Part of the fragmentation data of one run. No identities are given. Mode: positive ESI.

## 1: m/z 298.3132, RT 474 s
strong (>30%): 256.2644 298.3114
medium (5-30%): 165.1155 179.0753 257.2665 258.2686
weak (<5%): 97.1007 109.0987 118.0857 122.1039 225.0452 226.0493 239.2286

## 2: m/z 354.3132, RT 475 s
strong (>30%): 331.3034 332.3022 354.3146
medium (5-30%): 75.0266 77.0032 99.0568 107.0961 115.0588 121.0706 128.0990 131.0906 149.0994 157.1027 195.1417 301.2553 310.3024 313.2905 314.2932 315.2865 349.3115 350.3123 352.2891

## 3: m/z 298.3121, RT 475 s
strong (>30%): 256.2650 298.3129
medium (5-30%): 257.2711
weak (<5%): 86.0962 107.0559 116.1066 127.1181 144.1417 195.1194 258.2793 258.8873 273.1256 275.9183

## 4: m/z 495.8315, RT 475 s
strong (>30%): 133.0892 311.2885 312.2945 487.3158 495.8328
medium (5-30%): 105.0748 109.1016 111.0684 131.0669 155.1042 159.0565 175.0995 190.9062 233.0817 267.2050 423.3545 437.2110 457.4694 458.0457 458.7781 459.1935 479.2130

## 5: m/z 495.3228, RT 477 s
strong (>30%): 495.3225
medium (5-30%): 87.0457 98.9819 133.0890 134.0973 148.0399 223.1560 257.2393 267.1758 267.2665 311.2922 312.2808 363.3249 435.2263 435.3524 492.8374 493.3295
weak (<5%): 141.1624 175.1143 289.1632 440.3635 479.3478

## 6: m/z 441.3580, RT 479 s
strong (>30%): 441.3522
medium (5-30%): 99.0760 149.1049 172.0223 177.1105 183.1249 197.0597 201.0692 265.2109 311.3010 312.3046 320.1975 354.4223 379.2100 398.2632 438.4425 438.5185 439.2189 439.2620
weak (<5%): 327.1592

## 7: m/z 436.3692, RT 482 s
strong (>30%): 98.9852
medium (5-30%): 95.0874 100.9898 116.9945 190.1671 267.1779 267.2769 285.1852 377.3304
weak (<5%): 87.0471 137.1349 162.9066 179.0004 183.0013 268.1790 434.2973 434.3242

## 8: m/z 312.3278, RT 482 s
strong (>30%): 312.3279
weak (<5%): 88.0743 123.1219 167.1248 186.1105 253.1194 270.2844 310.1326

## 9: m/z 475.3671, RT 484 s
strong (>30%): 311.2957
medium (5-30%): 98.9839 153.1336 187.1373 191.0902 192.0989 267.1771 283.2575 286.8216 312.3058 313.2662 363.1620 398.4362 472.3329 473.2747 473.3042 473.3543

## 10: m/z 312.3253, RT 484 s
strong (>30%): 312.3286
medium (5-30%): 88.0764
weak (<5%): 220.8719 242.2559 256.2626 261.2159 270.2837 279.2308 294.2551

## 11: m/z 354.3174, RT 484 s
strong (>30%): 331.3010 354.3218
medium (5-30%): 75.0296 77.0078 83.0877 85.1034 98.1065 99.0620 107.0536 113.0794 131.0916 133.0834 135.0892 147.0842 177.0918 302.2602 313.2880 315.2968 349.3153
weak (<5%): 118.0470 149.0979 332.3042

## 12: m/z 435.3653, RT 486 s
strong (>30%): 98.9846
medium (5-30%): 116.9953 142.1315 179.0026 182.1195 189.1621 195.9932 201.0017 210.9905 212.9731 236.1163 253.8012 258.0653 267.1700 433.2969
weak (<5%): 129.0667 137.1349 178.1184 196.9789 212.9998 374.0782 435.3679

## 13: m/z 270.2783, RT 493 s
strong (>30%): 270.2823
medium (5-30%): 254.2143 254.2724
weak (<5%): 83.0849 247.2164

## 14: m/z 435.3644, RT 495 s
strong (>30%): 98.9850
medium (5-30%): 311.2957 433.3060
weak (<5%): 85.1026 100.9891 127.1486 169.1879 179.0074 180.9588 180.9819 211.0305 214.9809 215.9925 227.1991 229.0048 267.0912 267.1775 269.0855 280.1031 312.2953 318.1007 433.2093

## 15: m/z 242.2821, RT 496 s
strong (>30%): 242.2844
weak (<5%): 93.0711 99.1173 163.1115 173.0629

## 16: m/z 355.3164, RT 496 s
strong (>30%): 331.3047
medium (5-30%): 77.0054 79.0188 95.0169 97.0499 99.0634 103.0587 107.0532 117.0725 131.0873 148.0873 167.1888 191.1469 295.2433 296.1257 308.8980 313.2875 331.0292 332.3005 333.3109 338.3418
weak (<5%): 334.3019

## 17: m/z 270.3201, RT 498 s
strong (>30%): 89.0189 227.1068 239.0827

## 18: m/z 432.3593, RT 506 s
strong (>30%): 98.9852 191.1069 432.3596
medium (5-30%): 80.0580 90.9799 109.1028 116.9968 151.0822 152.0767 155.0726 163.1202 164.0861 176.0891 179.0013 189.0960 200.0666 200.9882 210.9951 232.9967 279.0873 281.2927 417.3412

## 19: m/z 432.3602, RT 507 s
strong (>30%): 98.9854 191.1074 432.3617
medium (5-30%): 116.9988 152.0821 164.0833 165.0873 180.9844 184.0836 192.1117 197.0098 202.0700 210.9922 213.0080 214.9919 231.1120 263.0904 267.0802 373.7473 414.3503
weak (<5%): 109.1012 394.3860

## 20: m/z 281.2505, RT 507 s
strong (>30%): 83.0840 109.1032 111.1178 133.0650 139.1094 142.1212 151.1109 151.1605 165.1585 168.0665 179.0925 181.1635 185.1561 203.8884 208.8892 240.2641 261.0186 265.0154 265.1198

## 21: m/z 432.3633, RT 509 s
strong (>30%): 98.9843
medium (5-30%): 83.0500 99.0802 151.0529 161.0560 174.0717 176.0867 181.9839 188.0905 190.9037 191.1099 191.8802 194.9956 198.9909 199.1132 210.9974 213.0057 247.0094 314.9550 332.1805 430.2953 432.3671

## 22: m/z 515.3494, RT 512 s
strong (>30%): 513.4136 515.3563
medium (5-30%): 142.0146 152.1283 256.2567 257.2747 263.9172 270.2865 273.2018 275.0363 279.1721 311.3141 435.3415 469.3225 471.4012 475.8726 512.4529 512.4958 513.3674 513.4980
weak (<5%): 346.0405 512.3676

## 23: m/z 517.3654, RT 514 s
strong (>30%): 515.3600
medium (5-30%): 86.1029 101.0959 115.0751 117.0897 118.0935 138.0626 151.0375 175.1278 236.1759 266.2879 284.2745 289.2669 299.0556 333.0823 339.3354 365.6885 440.8474 471.2649 514.4174 514.5316 515.2689

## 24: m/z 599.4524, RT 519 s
strong (>30%): 599.4578
medium (5-30%): 87.0466 97.0990 117.0927 139.1146 165.1323 185.1355 207.1742 216.1216 243.1756 261.1275 271.2721 277.2076 311.3017 367.2666 408.9428 417.3847 422.2363 521.3889 538.0547 579.5184 591.3572

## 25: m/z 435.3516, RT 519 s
strong (>30%): 98.9846
medium (5-30%): 116.9957 183.0023 197.0145 228.9984 433.2988
weak (<5%): 80.9721 86.1051 98.9318 162.9763 168.0975 175.1190 202.1688 213.0133 213.9961 214.9864 231.0221 263.1016 267.1729 268.1773 337.1077 349.3919

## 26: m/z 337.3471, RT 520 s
strong (>30%): 95.0857 337.3484
medium (5-30%): 97.1002 109.1010 112.0838 114.0927 115.0752 125.0974 180.1850 181.1617 267.2343 283.2727 319.3313 321.3128 335.1742

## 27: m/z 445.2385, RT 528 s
strong (>30%): 443.2964 445.2410
medium (5-30%): 81.0700 147.1211 181.1226 225.0533 236.0653 341.1971 356.1706 359.0255 380.7639 400.2417 401.2018 429.1006 443.3381

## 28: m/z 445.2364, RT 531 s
strong (>30%): 443.3001 443.3367 445.2379
medium (5-30%): 95.0847 97.1021 147.1176 161.1376 203.1389 212.1204 215.1241 287.1354 296.9061 325.1982 332.1652 341.1911 349.1519 353.2267 357.0403 399.2445 426.4213 442.3516
weak (<5%): 383.3321

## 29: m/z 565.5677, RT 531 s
strong (>30%): 282.2785 310.3120 565.5710
medium (5-30%): 115.0723 117.0908 158.1199 167.1298 204.1181 249.0150 281.3171 283.2863 284.2982 286.2200 299.2975 311.3129 327.3295 395.1776 521.6601 522.6434 562.0615 563.3306 563.3856

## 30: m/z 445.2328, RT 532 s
strong (>30%): 162.9083 165.0409 203.1788 218.0656 239.1540 360.0251 399.2376 443.2949 443.3309 443.3829
medium (5-30%): 123.0470 167.0424 179.0704 205.1130 242.8785 244.1260 307.2873 324.9886 325.1985 405.9888 442.3747 443.1371

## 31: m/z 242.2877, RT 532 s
strong (>30%): 242.2862
medium (5-30%): 85.0995
weak (<5%): 80.9477 113.1323 141.1707 150.1353 184.0701 220.8817 228.8976

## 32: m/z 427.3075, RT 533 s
strong (>30%): 427.3021
medium (5-30%): 76.0370 139.1479 163.0894 189.0928 255.2124 267.2730 289.2295 361.8145 381.2721 386.1627 425.2083
weak (<5%): 142.1230 231.2048 285.8204

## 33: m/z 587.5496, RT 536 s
strong (>30%): 587.5529
medium (5-30%): 99.0790 101.0986 117.0571 137.1125 175.1312 185.9508 222.2419 287.2405 291.2239 311.2820 371.0779 513.2681 585.4082 585.7108 586.0458
weak (<5%): 117.0940 233.1744 247.1654 298.9125 361.2195 544.3969

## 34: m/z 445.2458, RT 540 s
strong (>30%): 443.3248 445.2409
medium (5-30%): 121.1031 165.0900 171.1157 223.0660 231.1323 321.1727 327.1089 361.2666 399.2349 428.3621
weak (<5%): 196.0673 198.0773 226.0590 251.2046 317.2351 327.2510 346.9998 353.8801 429.0839 443.1105

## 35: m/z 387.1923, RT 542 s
strong (>30%): 385.2572 387.1968
medium (5-30%): 97.0634 109.0666 119.0845 141.0773 229.0136 327.2020 339.3415 342.1898 385.2903
weak (<5%): 364.0089

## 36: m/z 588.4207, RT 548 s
strong (>30%): 117.0927 137.1104 140.9533 186.1269 215.1492 231.1701 247.8279 273.1877 283.2474 310.3185 310.9619 329.2009 363.0508 572.5045 575.0487 586.0640
medium (5-30%): 118.1004 161.1196 220.1669 301.1616 326.3046 435.3351

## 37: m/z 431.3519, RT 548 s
strong (>30%): 98.9841 429.2841
medium (5-30%): 83.0846 90.9766 137.0669 147.1146 151.0769 155.0915 166.0896 167.0712 177.0902 178.0458 181.1363 192.1122 207.0969 223.1395 267.1693 281.1455 413.3322 414.3434 429.1431 429.3732

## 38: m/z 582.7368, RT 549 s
strong (>30%): 83.0842 87.0454 117.0913 175.1316 186.1250 267.1852 273.1881 279.2746 324.2937 563.5490 580.3964 580.5402
medium (5-30%): 115.0742 187.1323 203.1293 244.1662 264.2495 296.2647 389.2510 487.3128 523.2463 535.5256

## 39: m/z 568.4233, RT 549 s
strong (>30%): 282.2804 310.3115 565.5675 566.5712
medium (5-30%): 117.0923 281.2978 283.2846 299.3063 309.3300 311.3146 312.3170 327.3377
weak (<5%): 175.1338 233.1770 300.3110 328.3423 565.3232 566.5219

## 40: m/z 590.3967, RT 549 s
strong (>30%): 587.5525 588.5530
medium (5-30%): 87.0452 175.1324 244.1583 310.3081 588.7645 590.4028
weak (<5%): 107.0853 133.1047 157.1131 159.1372 204.0572 215.0934 218.1560 247.8355 248.1677 256.1155 291.2232 427.3039 525.8571 587.4240

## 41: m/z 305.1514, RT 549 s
strong (>30%): 305.1552
medium (5-30%): 99.1173 123.1154 129.0719 180.1052 199.1707 303.1114 303.1443

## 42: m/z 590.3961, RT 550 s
strong (>30%): 587.5496 588.5571
medium (5-30%): 215.1542 247.8400 310.3141 587.4150 588.3903 590.4037
weak (<5%): 81.0290 83.0482 117.0909 175.1279 178.8828 255.0586 257.0590 291.8473 559.4329 572.4618 587.3211 587.3654 588.3107 588.8838

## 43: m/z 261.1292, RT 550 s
strong (>30%): 261.1329
medium (5-30%): 108.1036 220.1677 248.0599 251.1915 251.7217
weak (<5%): 203.1328 213.0928 232.0341

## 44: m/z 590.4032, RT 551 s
strong (>30%): 587.5495 588.5469
medium (5-30%): 133.0850 175.1409 215.1487 309.3268 310.3119 311.3077
weak (<5%): 108.0860 135.0860 147.1037 331.2231 389.2344 399.7805 441.3409 461.3579 493.8188 561.3605 587.4094 588.2368 588.4152 588.8915

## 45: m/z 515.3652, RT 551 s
strong (>30%): 135.1183 183.0795 190.9106 217.1075 226.2204 248.1452 250.2466 256.2643 283.2619 290.8351 291.8260 320.0142 359.1787 431.3567 448.3944 469.3127 471.3674 512.4913 513.5046
medium (5-30%): 218.1464 413.3398 513.4163

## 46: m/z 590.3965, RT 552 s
strong (>30%): 587.5452 588.5581
medium (5-30%): 117.0904 121.1021 175.1298 186.1243 292.9405 310.3109 586.4171
weak (<5%): 204.1573 244.1658 282.2711 323.1930 337.3569 475.1905 484.6613 520.8669 574.7300 587.3564 588.2734 588.4230 588.4906

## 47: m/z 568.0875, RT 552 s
strong (>30%): 282.2798 310.3112 565.5679 566.5658
medium (5-30%): 281.2971 283.2852 299.3050 300.3100 309.3236 311.3142 327.3373 328.3362
weak (<5%): 99.0799 117.0903 121.1003 284.2958 301.3141 312.3174

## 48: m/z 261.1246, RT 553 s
strong (>30%): 171.1143 217.1978

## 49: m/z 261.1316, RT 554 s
strong (>30%): 261.1328
medium (5-30%): 124.0780 147.0777 164.0791 174.0516 229.2257 231.0305
weak (<5%): 143.0885 175.0641 242.1149 246.0428

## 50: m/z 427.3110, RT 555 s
strong (>30%): 85.1019 97.1004 99.1172 111.0842 149.0991 165.0523 167.0690 175.0652 179.0744 179.1111 182.1141 189.0276 207.1081 219.0832 245.0933 273.7407 277.1399 282.9867 284.8233 304.7984 344.0100 411.2977

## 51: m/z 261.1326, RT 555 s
strong (>30%): 261.1339
medium (5-30%): 175.0563 206.1164 219.1230 231.0326
weak (<5%): 151.0868

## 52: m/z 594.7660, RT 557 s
strong (>30%): 117.0909 175.1335 215.1475 310.3080 327.3360
medium (5-30%): 81.0320 86.0939 87.0478 109.0903 146.1061 157.1060 186.1245 197.0764 236.9247 244.1671 310.9073 355.0673 404.3237 447.2227 495.8295 505.3639 592.4090

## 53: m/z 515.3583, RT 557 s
strong (>30%): 515.3559
medium (5-30%): 107.0861 133.0921 186.9276 190.9041 206.9417 208.9144 231.2081 247.1144 284.2616 419.2307 453.0616 512.5113 512.5478 513.3048 513.4720
weak (<5%): 87.0457 223.0676 247.1601 412.2682 474.9943 497.4122

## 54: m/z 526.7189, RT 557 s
strong (>30%): 190.9026
medium (5-30%): 81.0312 102.0635 133.0911 137.1317 159.1009 168.9186 181.1280 191.9005 203.1301 236.2446 314.2313 362.1987 406.2416 428.1167 449.2338 464.3116 484.3233 497.8419 510.4154 524.4462 524.8313

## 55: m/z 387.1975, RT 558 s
strong (>30%): 385.2540 387.2013
medium (5-30%): 341.1888
weak (<5%): 79.0530 114.0905 120.0828 173.1005 223.0672 303.3058 319.1286 339.3535 370.2082 381.0283 385.0013 385.2922

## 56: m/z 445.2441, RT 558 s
strong (>30%): 443.2984 443.3307 445.2416
medium (5-30%): 137.0620 137.1310 138.0573 139.0783 147.0660 166.0951 257.1517 275.9507 299.1455 311.2542 326.9050 369.8065 371.2453 383.2126 399.2319 400.2168 425.3240 429.0878 443.4142

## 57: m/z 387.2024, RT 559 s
strong (>30%): 387.2025
medium (5-30%): 216.9465 251.0065 341.2005 385.2546 385.2888
weak (<5%): 83.0849 191.1744 283.1520 338.3552 339.3383 342.1911 345.1960 347.3325 367.3328 371.9850 385.2192

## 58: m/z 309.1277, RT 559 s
strong (>30%): 309.1323
medium (5-30%): 99.0807 135.0789 152.1043 153.0868 156.1406 179.0682 196.0604 198.1893 240.9822 266.1917 268.3033

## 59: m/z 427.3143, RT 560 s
strong (>30%): 111.1184 123.0830 133.0862 149.1004 156.9616 163.1113 165.0271 185.0943 199.1106 199.1496 219.1363 240.9789 245.1598 260.9422 271.2554 282.8454 294.2889 357.2830 381.2701 402.7415 412.3383 424.4424

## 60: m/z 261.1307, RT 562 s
strong (>30%): 261.1336
medium (5-30%): 85.0285 108.0854 150.0651 238.2660

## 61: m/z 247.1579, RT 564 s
strong (>30%): 124.0879
medium (5-30%): 85.0985 125.0909 148.0863 160.0839 165.1163 177.1006 189.1214 192.0604 206.1430 218.0665 233.2625

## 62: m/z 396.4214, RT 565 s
strong (>30%): 396.4231
medium (5-30%): 90.9738 142.9370 144.1317 149.0601 180.1192 193.1243 228.2253 335.1481 394.1861 394.2109 394.2585

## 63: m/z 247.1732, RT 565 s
strong (>30%): 124.0866
medium (5-30%): 125.0829 151.0159 165.1179 170.0548 199.0625

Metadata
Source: Homo sapiens
Instrument: maXis
Study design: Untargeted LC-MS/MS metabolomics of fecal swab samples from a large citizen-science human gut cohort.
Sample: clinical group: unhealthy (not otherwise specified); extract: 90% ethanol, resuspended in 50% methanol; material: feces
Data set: AmericanGut3K dataset
